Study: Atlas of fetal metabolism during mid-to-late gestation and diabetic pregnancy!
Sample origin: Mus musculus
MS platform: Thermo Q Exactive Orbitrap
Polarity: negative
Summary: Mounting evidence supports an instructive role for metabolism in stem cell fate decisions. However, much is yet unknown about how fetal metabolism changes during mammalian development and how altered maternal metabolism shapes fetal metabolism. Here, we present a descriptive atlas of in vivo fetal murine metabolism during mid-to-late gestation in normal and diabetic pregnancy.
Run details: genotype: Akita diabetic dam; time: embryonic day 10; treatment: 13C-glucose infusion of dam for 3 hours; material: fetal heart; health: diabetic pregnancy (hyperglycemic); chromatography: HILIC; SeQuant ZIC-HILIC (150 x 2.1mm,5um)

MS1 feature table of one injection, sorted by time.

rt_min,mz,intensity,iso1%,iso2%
16.56,116.9448,1.2e5,-,-
16.56,676.6909,8.6e4,-,-
16.56,920.5665,4.6e4,-,-
16.56,644.7435,4.0e4,-,-
16.56,493.7839,3.7e4,45,-
16.56,485.7970,3.1e4,-,-
16.56,160.8945,2.6e4,-,-
16.56,100.9982,2.3e4,-,-
16.61,182.8987,8.7e4,-,-
16.61,798.6293,7.7e4,-,-
16.61,509.7577,3.4e4,-,-
16.61,612.7169,3.1e4,-,-
16.61,184.8940,2.9e4,-,-
16.61,72.9755,2.9e4,-,-
16.61,160.9719,2.6e4,-,-
16.61,596.7430,1.7e4,-,-
16.61,235.1209,1.7e4,-,-
16.68,182.9910,1.1e5,-,-
16.73,184.9532,2.7e4,-,-
16.73,182.9495,2.1e4,-,-
16.73,404.8403,1.6e4,-,-
16.73,642.6667,1.6e4,-,-
16.73,470.8115,1.4e4,-,-
16.79,664.6752,3.5e4,-,-
16.79,582.6918,2.6e4,-,-
16.79,522.7255,2.4e4,-,-
16.79,846.5501,2.4e4,-,-
16.79,604.6732,1.7e4,-,-
16.85,480.7368,1.5e5,-,-
16.85,482.7347,4.9e4,-,-
16.85,580.6936,4.9e4,-,-
16.85,702.6305,3.1e4,-,-
16.85,376.8106,2.0e4,-,-
16.85,536.7023,2.0e4,-,-
16.85,237.8641,1.8e4,-,-
16.85,486.7859,1.7e4,-,-
16.85,125.9586,1.6e4,-,-
16.90,336.8171,1.9e5,-,-
16.90,292.8274,1.0e5,-,-
16.90,436.7734,8.4e4,-,-
16.90,414.7653,7.7e4,-,-
16.90,458.7564,7.7e4,-,-
16.90,496.7108,7.4e4,-,-
16.90,374.7729,6.5e4,-,-
16.90,520.7556,4.3e4,-,-
16.90,398.8169,4.1e4,-,-
16.90,498.7090,3.2e4,-,-
16.90,416.7635,3.0e4,-,-
16.90,294.8254,3.0e4,-,-
16.90,460.7536,2.9e4,-,-
16.90,558.7107,2.9e4,-,-
16.90,438.7714,2.9e4,-,-
16.90,376.7708,2.6e4,-,-
16.90,380.8219,2.6e4,-,-
16.90,642.6925,2.4e4,-,-
16.90,300.8593,2.2e4,-,-
16.90,596.6669,2.0e4,-,-
16.90,420.8144,1.7e4,-,-
16.90,430.7388,1.7e4,-,-
16.90,166.0503,1.5e4,-,-
16.90,161.9436,1.4e4,-,-
16.90,658.6661,1.4e4,-,-
16.96,156.9072,6.1e4,-,-
16.96,232.9046,4.0e4,-,-
16.96,182.9470,2.9e4,-,-
16.96,340.8296,2.3e4,-,-
16.96,117.9535,2.1e4,-,-
16.96,336.8081,2.0e4,-,-
16.96,294.8513,1.9e4,-,-
16.96,498.7356,1.8e4,-,-
16.96,354.8305,1.7e4,-,-
16.96,522.7526,1.7e4,-,-
16.96,272.8374,1.6e4,-,-
16.96,314.8507,1.5e4,-,-
16.96,157.9082,1.3e4,-,-
16.96,400.8153,1.2e4,-,-
17.02,183.0284,7.4e4,-,-
17.02,254.8625,5.7e4,-,-
17.02,182.9805,3.4e4,-,-
17.02,376.7999,3.0e4,-,-
17.02,324.8558,2.7e4,-,-
17.02,158.9077,2.6e4,-,-
17.02,338.8446,2.5e4,-,-
17.02,160.9088,1.9e4,-,-
17.02,464.8083,1.4e4,-,-
17.08,360.8257,4.8e4,-,-
17.08,298.8763,3.7e4,-,-
17.08,278.8769,3.6e4,-,-
17.08,426.7953,3.2e4,-,-
17.08,364.8480,2.7e4,-,-
17.08,442.7703,2.1e4,-,-
17.08,482.7621,1.9e4,-,-
17.08,256.8632,1.8e4,-,-
17.08,343.9585,1.7e4,-,-
17.08,190.8910,1.5e4,-,-
17.08,222.0202,1.4e4,-,-
17.14,172.9161,1.0e5,-,-
17.14,216.9303,6.5e4,-,-
17.14,210.9254,4.9e4,-,-
17.14,156.9384,4.2e4,-,-
17.14,320.8340,3.7e4,-,-
17.14,266.0103,3.2e4,-,-
17.14,222.9104,2.7e4,-,-
17.14,174.9172,2.7e4,-,-
17.14,250.9183,2.6e4,-,-
17.14,466.7886,1.9e4,-,-
17.14,327.9846,1.8e4,-,-
17.14,480.7825,1.7e4,-,-
17.14,458.8018,1.5e4,-,-
17.14,352.8409,1.4e4,-,-
17.14,276.8965,1.2e4,-,-
17.20,238.8884,9.6e4,-,-
17.20,322.8708,3.1e4,-,-
17.20,308.8818,2.0e4,-,-
17.20,450.8147,1.8e4,-,-
17.20,348.8740,1.6e4,-,-
17.20,306.0029,1.5e4,-,-
17.20,196.9313,1.4e4,-,-
17.20,240.9215,1.4e4,-,-
17.20,292.8747,1.3e4,-,-
17.20,287.9923,1.3e4,-,-
17.20,247.8887,1.3e4,-,-
17.20,158.9363,1.1e4,-,-
17.26,183.0308,6.4e4,-,-
17.26,344.8518,5.4e4,-,-
17.26,270.8928,5.0e4,-,-
17.26,304.8602,3.7e4,-,-
17.26,410.8222,2.8e4,-,-
17.26,240.8897,2.7e4,-,-
17.26,358.8461,1.9e4,-,-
17.26,330.8593,1.9e4,-,-
17.26,392.8342,1.9e4,-,-
17.26,393.9562,1.7e4,-,-
17.26,264.9012,1.1e4,-,-
17.26,310.8853,1.1e4,-,-
17.32,184.9888,3.4e4,-,-
17.32,370.8523,2.5e4,-,-
17.32,442.8292,1.8e4,-,-
17.32,400.8668,1.7e4,-,-
17.32,280.8821,1.4e4,-,-
17.32,434.8408,1.2e4,-,-
17.32,536.7825,1.2e4,-,-
17.38,382.8629,1.2e4,-,-
17.38,117.9275,1.1e4,-,-
17.44,228.9315,2.1e5,-,-
17.44,312.9104,2.5e4,-,-
17.44,394.8482,2.1e4,-,-
17.44,103.9976,1.8e4,-,-
17.44,146.9648,1.5e4,-,-
17.44,264.9081,1.5e4,-,-
17.44,278.8810,1.3e4,-,-
17.44,96.9870,1.2e4,-,-
17.51,194.9051,4.4e4,-,-
17.51,224.9149,2.8e4,-,-
17.51,300.9163,2.4e4,-,-
17.51,272.9217,1.8e4,-,-
17.51,169.0857,1.3e4,-,-
17.51,368.8679,1.1e4,-,-
17.56,294.9031,7.2e4,-,-
17.56,328.8784,5.4e4,-,-
17.62,206.9490,1.4e5,-,-
17.62,162.9593,5.7e4,-,-
17.62,334.8954,3.5e4,-,-
17.62,184.9369,1.5e4,-,-
17.62,520.8080,1.2e4,-,-
17.62,292.9081,1.2e4,-,-
17.62,420.8491,1.2e4,-,-
17.68,246.9295,8.4e4,15,-
17.68,266.9290,3.7e4,-,-
17.68,288.8864,2.6e4,-,-
17.68,316.8923,1.9e4,-,-
17.74,182.9379,8.9e4,-,-
17.74,184.9890,3.3e4,-,-
17.74,189.9577,1.7e4,-,-
17.74,178.9023,1.6e4,-,-
17.74,231.9145,1.5e4,-,-
17.74,296.8816,1.5e4,-,-
17.74,94.9819,1.3e4,-,-
17.74,426.8541,1.2e4,-,-
17.81,234.9443,4.6e4,-,-
17.81,312.9016,2.5e4,-,-
17.86,200.9566,9.6e4,-,-
17.86,248.9271,1.6e4,-,-
17.86,271.9076,1.4e4,-,-
17.86,184.9946,1.1e4,-,-
17.93,158.9429,3.3e4,-,-
17.99,182.9363,1.4e5,-,-
17.99,182.9880,9.6e4,-,-
17.99,342.8725,2.0e4,-,-
17.99,247.9111,1.5e4,-,-
17.99,460.8425,1.3e4,-,-
17.99,167.0527,1.1e4,-,-
18.04,90.9700,2.8e5,-,-
18.04,184.9319,3.6e4,-,-
18.04,476.8058,1.1e4,-,-
18.16,312.9137,1.7e4,-,-
18.16,287.8799,1.5e4,-,-
18.16,118.9408,1.1e4,-,-
18.23,306.8970,3.8e4,-,-
18.29,182.9921,7.8e4,-,-
18.29,182.9962,3.7e4,-,-
18.29,154.9462,2.7e4,-,-
18.29,118.9503,2.5e4,-,-
18.29,260.9233,2.3e4,-,-
18.29,94.9691,1.6e4,-,-
18.35,376.8600,4.6e4,-,-
18.35,184.9333,3.4e4,-,-
18.35,182.9789,2.7e4,-,-
18.35,182.9275,1.7e4,-,-
18.35,224.9472,1.5e4,-,-
18.41,182.9556,8.3e4,-,-
18.41,311.1684,4.4e4,-,-
18.46,320.8901,2.6e4,-,-
18.46,182.9463,2.3e4,-,-
18.46,136.9609,1.5e4,-,-
18.46,226.9532,1.2e4,-,-
18.46,279.8909,1.1e4,-,-
18.53,178.9746,4.3e4,-,-
18.53,206.9367,2.2e4,-,-
18.53,320.8646,1.2e4,-,-
18.59,300.9042,2.4e4,-,-
18.65,182.8989,8.3e4,-,-
18.65,184.8949,2.7e4,-,-
18.71,183.0287,8.1e4,-,-
18.71,318.8572,1.3e4,-,-
18.71,411.9575,1.1e4,-,-
18.76,294.9112,5.7e4,-,-
18.76,336.8676,4.4e4,-,-
18.76,176.9410,3.8e4,-,-
18.76,198.9894,1.4e4,-,-
18.82,182.9996,2.6e4,-,-
18.82,181.9578,1.6e4,-,-
18.88,182.8962,6.4e4,-,-
18.88,232.9242,1.1e4,-,-
18.94,299.8872,1.5e4,-,-
18.94,118.0078,1.4e4,-,-
19.00,354.8782,7.5e4,-,-
19.00,78.9577,1.9e4,-,-
19.00,96.9588,1.8e4,-,-
19.24,346.8764,1.7e4,-,-
19.30,184.9867,3.5e4,-,-
19.30,330.9213,2.4e4,-,-
19.30,234.9567,1.4e4,-,-
19.42,94.9689,1.5e4,-,-
19.42,117.9275,1.4e4,-,-
19.42,195.9509,1.2e4,-,-
19.48,296.8825,2.5e4,-,-
19.48,352.8939,1.7e4,-,-
19.48,272.9294,1.5e4,-,-
19.48,235.9040,1.3e4,-,-
19.48,166.0763,1.3e4,-,-
19.53,182.8967,6.4e4,-,-
19.65,256.9156,1.9e4,-,-
19.65,492.8338,1.1e4,-,-
19.65,414.8830,1.0e4,-,-
19.71,182.9914,1.1e5,-,-
19.71,234.9321,2.9e4,-,-
19.71,232.9366,2.2e4,-,-
19.71,151.0389,1.1e4,-,-
19.71,114.0184,1.1e4,-,-
19.77,182.9379,9.8e4,-,-
19.77,372.9142,1.2e4,-,-
19.83,183.0291,6.4e4,-,-
19.83,182.9268,1.8e4,-,-
19.83,182.9442,1.5e4,-,-
19.83,95.0038,1.4e4,-,-
19.89,191.0187,1.9e4,-,-
19.89,316.8816,1.8e4,-,-
19.89,94.9693,1.4e4,-,-
19.89,169.0857,1.1e4,-,-
19.95,194.9515,1.9e5,-,-
19.95,350.8940,1.5e4,-,-
20.01,183.0274,6.1e4,-,-
20.01,255.9183,2.7e4,-,-
20.01,355.8775,1.4e4,-,-
20.01,320.8649,1.3e4,-,-
20.07,184.8947,1.9e4,-,-
20.07,258.9475,1.6e4,-,-
20.13,251.9468,4.3e4,-,-
20.13,184.9517,2.8e4,-,-
20.13,192.9749,2.6e4,-,-
20.13,372.8759,2.5e4,-,-
20.13,182.9410,1.5e4,-,-
20.13,158.1175,1.1e4,-,-
20.13,492.8602,1.1e4,-,-
20.19,154.9586,1.0e5,-,-
20.19,322.8617,1.7e4,-,-
20.19,79.9556,1.5e4,-,-
20.19,294.9235,1.2e4,-,-
20.24,254.9306,3.2e4,-,-
20.30,254.9187,2.3e5,-,-
20.30,276.9256,3.4e4,-,-
20.36,120.9710,2.1e5,-,-
20.36,252.9436,3.9e4,-,-
20.36,152.9259,1.5e4,-,-
20.36,234.9257,1.1e4,-,-
20.42,134.9843,9.0e4,-,-
20.42,194.9636,3.1e4,-,-
20.47,182.9817,2.6e4,-,-
20.47,182.9464,2.4e4,-,-
20.47,394.8593,2.0e4,-,-
20.47,212.9622,1.2e4,-,-
20.47,436.8657,1.1e4,-,-
20.53,329.9240,3.9e4,-,-
20.53,160.9637,3.7e4,-,-
20.53,276.9011,2.8e4,-,-
20.59,192.9186,2.0e4,-,-
20.59,330.9130,1.1e4,-,-
20.65,182.8972,7.4e4,-,-
20.65,292.9160,2.7e4,-,-
20.65,198.9487,2.6e4,-,-
20.65,447.9954,1.4e4,-,-
20.70,183.0312,3.9e4,-,-
20.70,232.9490,3.4e4,-,-
20.70,268.9200,2.2e4,-,-
20.70,420.8492,1.2e4,-,-
20.70,83.9928,1.1e4,-,-
20.76,142.9620,2.4e4,-,-
20.82,165.9423,2.7e4,-,-
20.82,348.8608,2.5e4,-,-
20.82,272.9163,1.8e4,-,-
20.82,184.9945,1.2e4,-,-
20.94,174.9734,1.3e4,-,-
21.00,370.8926,1.9e4,-,-
21.00,370.8423,1.5e4,-,-
21.00,184.9261,1.2e4,-,-
21.11,184.9344,3.4e4,-,-
21.11,117.0395,2.4e4,-,-
21.11,128.0705,1.1e4,-,-
21.17,208.9529,2.2e4,-,-
21.22,184.9875,3.6e4,-,-
21.22,284.0483,1.9e4,-,-
21.28,183.0279,6.9e4,-,-
21.28,315.8851,2.8e4,-,-
21.28,354.9035,1.8e4,-,-
21.28,95.0039,1.1e4,-,-
21.34,182.9884,9.3e4,-,-
21.34,174.9662,1.3e4,-,-
21.46,182.8994,4.9e4,-,-
21.51,75.9933,1.3e4,-,-
21.57,182.9559,8.7e4,-,-
21.57,152.9824,4.3e4,-,-
21.63,182.9305,5.0e4,-,-
21.63,288.0700,2.0e4,-,-
21.63,94.9694,1.4e4,-,-
21.63,290.9274,1.4e4,-,-
21.74,184.9950,1.2e4,-,-
21.74,228.9399,1.1e4,-,-
21.74,99.9704,1.1e4,-,-
21.74,354.0415,1.0e4,-,-
21.80,182.8963,6.3e4,-,-
21.80,184.8945,2.3e4,-,-
21.86,328.8875,2.9e4,-,-
21.86,182.9263,1.7e4,-,-
21.86,74.0234,1.4e4,-,-
21.86,115.0500,1.4e4,-,-
21.92,182.9910,9.9e4,-,-
21.92,182.9381,9.3e4,-,-
21.92,228.9272,2.6e4,-,-
21.92,182.9814,1.5e4,-,-
22.03,132.9830,2.5e4,-,-
22.03,278.9222,1.4e4,-,-
22.09,154.9711,5.9e4,-,-
22.09,245.9771,1.5e4,-,-
22.15,184.9527,2.7e4,-,-
22.21,176.9349,4.3e4,-,-
22.21,282.9029,1.1e4,-,-
22.26,182.8990,6.4e4,-,-
22.26,136.9482,1.8e4,-,-
22.26,166.0766,1.2e4,-,-
22.32,168.9601,9.0e4,-,-
22.32,182.9379,8.7e4,-,-
22.32,212.9497,3.4e4,-,-
22.32,173.9691,2.3e4,-,-
22.38,148.9607,5.7e4,19,-
22.44,141.9652,2.6e4,-,-
22.44,190.9424,1.1e4,-,-
22.50,256.8903,5.7e4,-,-
22.50,243.9801,4.3e4,-,-
22.50,268.0709,3.6e4,-,-
22.50,121.0394,2.1e4,-,-
22.50,216.9150,1.9e4,-,-
22.50,76.9900,1.6e4,-,-
22.50,94.9629,1.3e4,-,-
22.50,113.0344,1.2e4,-,-
22.50,125.0343,1.1e4,-,-
22.55,134.9598,8.1e4,-,-
22.55,114.9503,5.8e4,-,-
22.55,132.9830,2.8e4,-,-
22.55,172.9756,2.3e4,-,-
22.55,152.9700,1.8e4,-,-
22.55,124.0391,1.1e4,-,-
22.61,74.9925,8.0e4,-,-
22.61,133.0171,6.1e4,-,-
22.61,190.9179,5.0e4,-,-
22.61,188.9536,4.0e4,-,-
22.61,158.9749,3.4e4,-,-
22.61,214.9330,3.0e4,-,-
22.61,240.0219,2.2e4,-,-
22.61,168.9477,2.1e4,-,-
